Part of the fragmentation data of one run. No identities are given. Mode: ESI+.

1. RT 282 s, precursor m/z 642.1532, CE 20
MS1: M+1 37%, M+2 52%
Strong (above 10% of base peak): 642.154.

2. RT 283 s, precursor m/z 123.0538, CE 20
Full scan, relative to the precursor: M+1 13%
Strong (above 10% of base peak): 80.050 123.054.

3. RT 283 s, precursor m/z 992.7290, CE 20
Strong (above 10% of base peak): 496.340 497.344 989.660 990.661. Weak (below 10%): 104.107 184.073 498.349 599.440 600.440.

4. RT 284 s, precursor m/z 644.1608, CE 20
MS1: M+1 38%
Strong (above 10% of base peak): 642.153 644.154. Weak (below 10%): 89.059 133.085.

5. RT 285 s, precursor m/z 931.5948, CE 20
Strong (above 10% of base peak): 496.340 497.345 524.372. Weak (below 10%): 498.349 520.341 522.357 523.359 525.377.

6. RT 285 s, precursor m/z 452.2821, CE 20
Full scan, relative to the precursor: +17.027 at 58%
Strong (above 10% of base peak): 95.085 98.984 155.009 173.019 263.236 337.275 338.278 339.289 340.296 417.241 419.256. Weak (below 10%): 81.069 109.102 121.100 123.116 245.225 264.240 265.254 341.309 414.301 418.243 420.261.

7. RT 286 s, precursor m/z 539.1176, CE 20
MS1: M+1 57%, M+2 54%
Strong (above 10% of base peak): 104.107 184.072 539.112.

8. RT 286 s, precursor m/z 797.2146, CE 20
Strong (above 10% of base peak): 89.060 103.076 133.086 147.100 177.111 191.128 496.339 497.343.

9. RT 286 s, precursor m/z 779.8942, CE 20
Strong (above 10% of base peak): 89.059 101.096 103.075 115.111 133.085 147.100 177.111 191.127 496.338.

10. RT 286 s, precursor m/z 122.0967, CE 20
Strong (above 10% of base peak): 80.050 122.096.

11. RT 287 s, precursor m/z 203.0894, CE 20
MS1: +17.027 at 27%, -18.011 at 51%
Strong (above 10% of base peak): 125.096.

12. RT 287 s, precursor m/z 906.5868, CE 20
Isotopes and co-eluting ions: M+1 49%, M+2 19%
Strong (above 10% of base peak): 496.340 497.344. Weak (below 10%): 498.348.

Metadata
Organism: Homo sapiens
MS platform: Bruker Impact II QqTOF
Preparation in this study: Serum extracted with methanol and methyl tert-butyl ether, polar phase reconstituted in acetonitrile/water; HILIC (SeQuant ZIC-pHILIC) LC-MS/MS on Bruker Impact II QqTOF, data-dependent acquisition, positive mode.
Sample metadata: material: serum; clinical group: compensated NAFLD-related cirrhosis; method: HILIC; SeQuant ZIC-pHILIC Column; Bruker Impact II QqTOF; chromatography: HILIC; SeQuant ZIC-pHILIC Column
Dataset: Cirrhosis-related metabolomics study
